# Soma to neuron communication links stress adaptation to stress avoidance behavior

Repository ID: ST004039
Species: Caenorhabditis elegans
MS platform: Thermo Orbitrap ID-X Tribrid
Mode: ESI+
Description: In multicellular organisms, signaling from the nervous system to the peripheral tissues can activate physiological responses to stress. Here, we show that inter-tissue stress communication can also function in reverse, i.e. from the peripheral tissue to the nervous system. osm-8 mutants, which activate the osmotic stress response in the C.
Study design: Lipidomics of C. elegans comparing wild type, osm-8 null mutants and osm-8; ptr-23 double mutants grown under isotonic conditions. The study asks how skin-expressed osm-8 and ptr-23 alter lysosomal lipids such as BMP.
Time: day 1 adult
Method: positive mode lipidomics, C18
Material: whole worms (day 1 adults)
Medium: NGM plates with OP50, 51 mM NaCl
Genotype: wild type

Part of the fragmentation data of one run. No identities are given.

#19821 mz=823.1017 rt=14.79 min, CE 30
764.528 <143>
763.524 <276>
640.536 <216>
639.532 <542>
618.553 <112>
617.550 <233>
467.254 <33>
184.073 <18>
147.985 <19>
146.982 <999>
109.101 <20>
97.101 <17>
95.086 <27>
86.096 <211>

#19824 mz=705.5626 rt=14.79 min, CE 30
526.581 <775>
479.137 <803>
424.518 <999>
283.636 <828>
197.384 <786>
164.405 <769>

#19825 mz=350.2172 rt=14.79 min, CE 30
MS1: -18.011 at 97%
205.156 <999>
150.867 <742>
119.033 <902>
65.592 <874>

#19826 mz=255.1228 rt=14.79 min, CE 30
169.700 <844>
163.189 <756>
77.033 <999>
62.572 <914>

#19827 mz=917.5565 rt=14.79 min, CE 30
857.533 <28>
800.615 <107>
716.359 <22>
518.362 <49>
505.348 <24>
504.348 <77>
442.982 <24>
301.013 <69>
300.016 <64>
213.117 <22>
184.073 <999>
172.144 <38>
168.210 <21>
110.924 <19>

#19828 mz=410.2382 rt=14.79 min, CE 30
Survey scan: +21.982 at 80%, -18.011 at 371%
379.762 <999>
360.923 <891>
101.054 <898>
65.007 <774>

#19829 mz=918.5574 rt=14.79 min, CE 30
918.544 <32>
824.063 <22>
801.612 <38>
800.612 <25>
504.349 <48>
302.012 <43>
301.013 <41>
300.016 <27>
185.077 <60>
184.073 <999>
158.199 <20>
153.076 <21>
127.937 <21>

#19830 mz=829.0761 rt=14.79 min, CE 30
770.563 <56>
518.364 <212>
505.353 <62>
504.349 <327>
480.146 <55>
327.784 <51>
186.078 <116>
185.077 <185>
184.073 <999>
136.125 <52>
104.107 <63>
101.904 <58>

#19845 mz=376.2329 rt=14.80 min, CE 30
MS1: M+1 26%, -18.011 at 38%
282.773 <906>
90.149 <952>
72.064 <986>
66.192 <890>
53.851 <999>
53.219 <874>
52.510 <826>

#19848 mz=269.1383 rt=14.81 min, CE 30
128.946 <794>
109.841 <999>
66.626 <745>

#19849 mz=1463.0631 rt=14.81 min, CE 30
840.756 <334>
822.610 <411>
184.074 <999>

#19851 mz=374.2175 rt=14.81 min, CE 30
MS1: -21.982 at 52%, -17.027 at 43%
288.795 <989>
268.626 <999>
115.087 <877>
77.225 <926>
65.453 <796>
60.217 <899>
58.794 <880>
50.234 <945>

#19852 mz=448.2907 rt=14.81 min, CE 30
328.935 <558>
145.732 <494>
88.112 <999>
86.198 <523>
68.376 <518>

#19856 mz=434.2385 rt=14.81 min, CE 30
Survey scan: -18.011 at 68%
201.787 <802>
101.068 <816>
62.069 <999>
51.955 <950>

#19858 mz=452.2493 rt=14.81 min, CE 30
379.971 <631>
239.150 <741>
213.935 <643>
133.086 <999>
103.062 <649>
89.060 <766>

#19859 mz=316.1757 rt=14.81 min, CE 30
156.306 <942>
82.503 <999>
78.992 <987>
63.028 <969>

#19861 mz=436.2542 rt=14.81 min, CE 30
149.023 <999>
119.641 <320>
70.650 <282>
64.260 <334>

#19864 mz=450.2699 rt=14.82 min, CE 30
232.533 <909>
190.481 <999>
181.281 <804>
110.783 <811>
80.814 <867>
60.936 <868>
60.081 <987>
57.090 <795>

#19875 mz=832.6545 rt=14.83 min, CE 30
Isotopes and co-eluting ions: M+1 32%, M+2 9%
774.603 <80>
464.272 <28>
330.018 <27>
184.073 <999>
151.078 <34>
143.111 <30>
137.110 <27>
88.112 <46>

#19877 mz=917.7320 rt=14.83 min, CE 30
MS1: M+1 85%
857.546 <31>
800.607 <116>
788.375 <26>
518.365 <66>
505.351 <31>
504.346 <61>
301.013 <71>
300.013 <58>
184.073 <999>
184.053 <44>

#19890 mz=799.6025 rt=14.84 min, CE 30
184.073 <999>
125.000 <17>
86.096 <29>

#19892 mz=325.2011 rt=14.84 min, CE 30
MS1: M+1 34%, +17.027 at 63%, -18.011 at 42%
216.113 <999>
143.138 <841>
94.586 <996>
88.298 <816>

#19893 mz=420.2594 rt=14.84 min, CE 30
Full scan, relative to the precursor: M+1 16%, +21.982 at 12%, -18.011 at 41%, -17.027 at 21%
321.209 <999>
231.865 <882>
144.788 <774>
92.311 <773>
73.095 <811>

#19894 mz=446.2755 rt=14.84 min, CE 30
270.788 <503>
230.123 <530>
131.322 <522>
102.326 <496>
95.839 <519>
88.112 <999>
82.531 <577>
78.194 <488>
61.588 <479>
51.140 <577>

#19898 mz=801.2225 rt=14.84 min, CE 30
185.077 <43>
184.073 <999>
125.000 <14>
86.096 <30>

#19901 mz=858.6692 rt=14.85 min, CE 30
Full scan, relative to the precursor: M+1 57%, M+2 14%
800.618 <81>
185.076 <16>
184.073 <999>
124.999 <11>

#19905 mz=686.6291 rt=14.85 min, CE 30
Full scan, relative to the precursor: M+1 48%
440.991 <622>
238.119 <636>
129.016 <586>
113.060 <999>

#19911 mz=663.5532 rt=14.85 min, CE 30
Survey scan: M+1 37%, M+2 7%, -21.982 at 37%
663.556 <999>
608.394 <31>
607.393 <190>
603.533 <42>
552.331 <83>
551.328 <536>
496.272 <107>
495.357 <31>
495.265 <962>
495.192 <14>
440.208 <26>
439.202 <261>
383.141 <44>

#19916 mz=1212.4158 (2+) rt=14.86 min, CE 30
865.575 <225>
823.606 <348>
822.591 <301>
184.073 <999>

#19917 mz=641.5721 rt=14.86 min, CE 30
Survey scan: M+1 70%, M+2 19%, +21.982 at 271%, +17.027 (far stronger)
498.503 <718>
227.032 <597>
119.044 <591>
113.059 <999>

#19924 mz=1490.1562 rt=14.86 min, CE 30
617.558 <87>
374.804 <86>
184.073 <999>

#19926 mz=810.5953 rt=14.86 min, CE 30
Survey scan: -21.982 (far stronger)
810.603 <340>
751.526 <367>
627.532 <443>
605.546 <220>
255.143 <116>
184.073 <999>
146.982 <819>
95.908 <102>

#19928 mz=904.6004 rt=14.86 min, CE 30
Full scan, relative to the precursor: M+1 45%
822.600 <568>
763.542 <543>
684.967 <300>
655.363 <319>
639.529 <999>
617.553 <488>
505.249 <276>
184.073 <777>
146.982 <770>

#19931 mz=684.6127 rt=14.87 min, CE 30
365.308 <999>
272.841 <480>
267.212 <666>
190.884 <532>
129.831 <492>
121.101 <575>
81.070 <514>

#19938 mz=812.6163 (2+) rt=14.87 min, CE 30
812.614 <66>
222.013 <17>
185.077 <16>
184.073 <999>

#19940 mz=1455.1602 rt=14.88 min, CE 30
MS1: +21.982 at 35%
1201.468 <42>
800.615 <100>
467.723 <33>
239.725 <34>
184.073 <999>

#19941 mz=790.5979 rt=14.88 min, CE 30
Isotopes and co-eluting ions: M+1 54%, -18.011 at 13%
591.566 <14>
186.077 <40>
185.077 <165>
184.073 <999>
124.999 <10>
86.096 <30>

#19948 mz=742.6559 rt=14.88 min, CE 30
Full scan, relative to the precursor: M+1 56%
602.558 <10>
601.555 <91>
338.276 <26>
337.273 <16>
135.117 <13>
111.117 <20>
109.101 <13>
97.101 <37>
95.085 <19>
88.112 <999>
83.086 <37>
81.070 <13>

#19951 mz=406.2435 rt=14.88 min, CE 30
111.117 <699>
102.860 <381>
97.101 <999>
92.985 <375>
85.101 <477>
83.085 <924>
69.070 <498>
57.070 <515>

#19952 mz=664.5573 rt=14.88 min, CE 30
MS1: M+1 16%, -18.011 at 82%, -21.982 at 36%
664.561 <887>
608.398 <295>
552.332 <746>
551.330 <182>
497.271 <100>
496.270 <999>
495.265 <514>
440.204 <289>
439.204 <153>
304.780 <59>
303.317 <67>
278.946 <55>
212.795 <69>

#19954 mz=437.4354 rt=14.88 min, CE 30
418.929 <848>
270.246 <999>
239.150 <926>
114.856 <959>
62.944 <909>

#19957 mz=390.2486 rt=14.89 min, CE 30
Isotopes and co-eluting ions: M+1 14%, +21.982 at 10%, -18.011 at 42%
363.935 <76>
283.858 <88>
203.868 <76>
167.034 <164>
149.023 <999>

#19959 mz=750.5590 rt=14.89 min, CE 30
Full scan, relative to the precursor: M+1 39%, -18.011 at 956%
707.501 <150>
664.637 <46>
609.521 <59>
441.158 <53>
319.942 <47>
185.076 <61>
184.074 <148>
164.009 <72>
120.965 <45>
88.112 <999>
86.967 <58>
85.101 <48>

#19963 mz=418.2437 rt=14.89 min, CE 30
189.242 <728>
187.945 <763>
115.946 <825>
88.112 <999>

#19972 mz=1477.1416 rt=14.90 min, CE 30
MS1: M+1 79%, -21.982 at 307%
823.608 <112>
822.600 <999>
763.520 <480>
639.535 <645>
617.555 <318>
278.051 <100>
184.073 <498>

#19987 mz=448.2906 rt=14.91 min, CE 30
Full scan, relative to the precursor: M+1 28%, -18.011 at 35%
167.325 <381>
88.112 <999>
84.490 <406>

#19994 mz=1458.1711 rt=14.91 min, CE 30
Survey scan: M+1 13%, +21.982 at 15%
1283.003 <218>
1124.107 <217>
1020.496 <225>
437.132 <211>
185.079 <210>
184.073 <999>

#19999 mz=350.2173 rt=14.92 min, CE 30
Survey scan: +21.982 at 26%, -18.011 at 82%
285.265 <929>
153.899 <769>
112.110 <858>
101.061 <852>
88.909 <836>
87.990 <999>
74.973 <879>

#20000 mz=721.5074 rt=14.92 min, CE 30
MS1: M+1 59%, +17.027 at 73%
555.910 <944>
350.450 <934>
122.793 <999>
111.868 <944>
80.901 <943>

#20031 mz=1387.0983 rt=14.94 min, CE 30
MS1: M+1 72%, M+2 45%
1348.959 <83>
592.536 <787>
591.535 <999>
308.290 <61>
232.844 <73>
179.788 <59>
149.895 <57>

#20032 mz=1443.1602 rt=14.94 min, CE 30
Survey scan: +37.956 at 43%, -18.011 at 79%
1397.586 <300>
1178.292 <244>
365.575 <216>
184.074 <999>

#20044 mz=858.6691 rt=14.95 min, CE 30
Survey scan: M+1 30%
800.620 <75>
571.885 <62>
322.026 <61>
184.073 <999>

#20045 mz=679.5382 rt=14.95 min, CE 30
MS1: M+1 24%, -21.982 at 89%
679.534 <999>
663.455 <273>
620.521 <199>
607.391 <507>
551.332 <597>
495.266 <614>
249.127 <206>
203.160 <183>
137.993 <188>
100.126 <196>
77.932 <192>

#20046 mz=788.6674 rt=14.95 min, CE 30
185.076 <16>
184.073 <999>
125.000 <13>
86.096 <29>

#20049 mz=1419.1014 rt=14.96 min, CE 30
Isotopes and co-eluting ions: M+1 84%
942.701 <581>
580.485 <495>
370.815 <466>
250.781 <444>
184.074 <999>
174.002 <413>

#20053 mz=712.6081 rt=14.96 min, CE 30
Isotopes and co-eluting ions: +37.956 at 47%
268.601 <924>
182.810 <980>
86.373 <866>
82.166 <999>

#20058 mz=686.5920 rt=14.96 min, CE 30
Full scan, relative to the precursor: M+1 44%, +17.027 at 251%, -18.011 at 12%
671.616 <909>
669.703 <855>
635.287 <941>
629.108 <845>
574.973 <862>
519.603 <898>
355.759 <866>
346.344 <858>
324.275 <876>
300.205 <867>
290.869 <925>
251.083 <999>
222.104 <929>
171.114 <837>

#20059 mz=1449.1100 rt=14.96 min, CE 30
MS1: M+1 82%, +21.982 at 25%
1261.364 <298>
653.553 <418>
592.543 <898>
591.540 <999>
576.542 <566>
575.541 <882>

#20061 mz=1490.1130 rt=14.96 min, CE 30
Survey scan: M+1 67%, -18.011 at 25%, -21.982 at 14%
1345.800 <45>
658.794 <40>
618.554 <94>
617.549 <948>
592.543 <83>
591.534 <999>
529.263 <41>
308.297 <42>
298.113 <41>
184.073 <188>

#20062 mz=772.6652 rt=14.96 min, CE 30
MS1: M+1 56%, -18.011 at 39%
713.883 <23>
631.559 <114>
617.551 <40>
579.626 <22>
415.299 <24>
270.957 <23>
185.077 <71>
184.073 <999>
125.000 <27>
118.123 <66>
111.118 <26>
93.953 <21>

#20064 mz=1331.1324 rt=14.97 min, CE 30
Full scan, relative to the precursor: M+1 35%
768.824 <84>
677.536 <999>
329.932 <83>
224.136 <72>

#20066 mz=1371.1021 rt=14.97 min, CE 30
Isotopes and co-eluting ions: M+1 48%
994.577 <646>
700.206 <782>
575.542 <999>
429.234 <658>

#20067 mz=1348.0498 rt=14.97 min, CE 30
885.771 <839>
556.288 <866>
310.104 <999>

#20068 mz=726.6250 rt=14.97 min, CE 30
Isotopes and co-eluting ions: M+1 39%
293.158 <944>
135.597 <882>
101.133 <998>
97.334 <999>

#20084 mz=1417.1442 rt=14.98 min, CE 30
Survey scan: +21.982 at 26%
533.144 <333>
327.008 <350>
184.074 <999>
157.088 <305>
152.889 <391>

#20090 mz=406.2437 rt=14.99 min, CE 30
393.404 <493>
379.782 <519>
102.127 <551>
99.044 <483>
83.086 <576>
71.085 <531>
69.070 <999>
53.900 <441>

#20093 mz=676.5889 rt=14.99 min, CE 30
666.241 <57>
617.511 <614>
586.887 <60>
495.268 <61>
392.292 <85>
294.318 <59>
286.246 <64>
285.242 <999>
211.207 <53>
199.843 <49>
109.102 <64>
97.065 <65>
88.918 <52>
77.100 <43>

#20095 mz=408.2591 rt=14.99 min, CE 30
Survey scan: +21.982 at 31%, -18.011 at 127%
319.848 <999>
97.065 <909>
81.994 <828>
74.935 <978>

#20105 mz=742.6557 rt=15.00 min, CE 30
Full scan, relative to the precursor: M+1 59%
601.555 <55>
486.008 <19>
365.294 <28>
364.294 <75>
201.091 <17>
184.074 <58>
95.085 <30>
88.112 <999>
81.070 <26>

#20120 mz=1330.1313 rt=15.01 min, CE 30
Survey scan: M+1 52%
1261.683 <999>
694.027 <998>
345.854 <905>
325.925 <765>

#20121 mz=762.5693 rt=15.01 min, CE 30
186.078 <14>
185.076 <34>
184.073 <999>
125.000 <14>
86.096 <26>

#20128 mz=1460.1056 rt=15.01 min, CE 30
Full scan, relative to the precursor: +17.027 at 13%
1339.255 <54>
1115.170 <51>
934.993 <60>
592.544 <98>
591.535 <999>
425.659 <46>
390.276 <106>
339.289 <400>
324.899 <49>
272.912 <44>
184.074 <81>

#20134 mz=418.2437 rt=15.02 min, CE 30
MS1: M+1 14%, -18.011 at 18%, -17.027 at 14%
290.441 <843>
126.659 <999>
82.992 <792>
65.719 <851>
59.061 <817>
57.100 <892>
54.749 <936>

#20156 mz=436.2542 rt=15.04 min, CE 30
167.034 <265>
149.023 <999>
79.870 <117>
62.007 <121>
51.935 <120>

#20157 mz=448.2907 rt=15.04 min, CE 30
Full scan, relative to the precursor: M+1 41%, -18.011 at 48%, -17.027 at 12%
160.914 <325>
106.802 <296>
105.432 <292>
88.112 <999>

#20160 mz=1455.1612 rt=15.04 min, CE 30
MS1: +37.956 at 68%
618.666 <661>
480.006 <699>
339.287 <999>
256.290 <706>
184.074 <912>

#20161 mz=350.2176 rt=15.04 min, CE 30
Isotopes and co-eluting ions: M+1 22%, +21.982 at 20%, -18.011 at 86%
221.307 <979>
108.925 <864>
70.325 <999>
69.109 <962>
67.415 <810>
55.359 <815>
55.320 <880>
50.723 <857>

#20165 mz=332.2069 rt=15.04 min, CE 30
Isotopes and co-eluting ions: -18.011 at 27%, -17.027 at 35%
197.440 <761>
170.709 <819>
101.449 <859>
100.998 <908>
98.649 <847>
94.290 <734>
91.986 <720>
87.133 <999>

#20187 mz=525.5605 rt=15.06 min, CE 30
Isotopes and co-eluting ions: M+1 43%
449.248 <293>
239.187 <290>
133.086 <999>
111.116 <350>
100.067 <286>
89.060 <563>

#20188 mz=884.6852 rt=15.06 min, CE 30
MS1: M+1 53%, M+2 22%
826.632 <74>
225.532 <16>
215.420 <16>
184.073 <999>
171.672 <14>
134.628 <19>
106.889 <17>

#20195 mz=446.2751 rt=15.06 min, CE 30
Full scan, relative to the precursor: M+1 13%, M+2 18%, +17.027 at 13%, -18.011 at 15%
389.916 <432>
277.911 <497>
242.842 <467>
88.111 <999>

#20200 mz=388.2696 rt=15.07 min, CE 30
370.172 <378>
255.604 <424>
238.633 <431>
88.112 <999>
67.709 <340>
62.213 <349>
59.060 <366>

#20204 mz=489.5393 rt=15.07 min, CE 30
418.219 <623>
88.112 <920>
75.943 <679>
59.060 <999>

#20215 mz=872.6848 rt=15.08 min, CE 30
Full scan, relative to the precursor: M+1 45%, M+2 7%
814.632 <71>
617.551 <115>
586.491 <25>
184.073 <999>
184.052 <39>
150.172 <21>
144.863 <21>

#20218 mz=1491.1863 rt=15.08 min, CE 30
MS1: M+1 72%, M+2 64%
618.552 <85>
592.530 <50>
591.535 <57>
184.073 <999>

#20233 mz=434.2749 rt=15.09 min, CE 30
351.390 <380>
97.065 <400>
88.112 <999>
80.987 <368>
78.077 <350>

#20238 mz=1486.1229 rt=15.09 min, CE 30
614.556 <201>
613.558 <341>
591.537 <318>
184.073 <999>

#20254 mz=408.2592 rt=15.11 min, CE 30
64.683 <949>
55.143 <999>

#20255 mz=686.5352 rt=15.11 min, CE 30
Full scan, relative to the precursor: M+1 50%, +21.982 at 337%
367.282 <999>
159.087 <638>
129.057 <822>

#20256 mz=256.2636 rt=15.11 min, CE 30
256.264 <999>
214.826 <125>
111.045 <150>
66.982 <129>

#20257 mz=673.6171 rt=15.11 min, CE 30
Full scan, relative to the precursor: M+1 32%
152.172 <437>
113.060 <999>
97.101 <605>
84.058 <471>
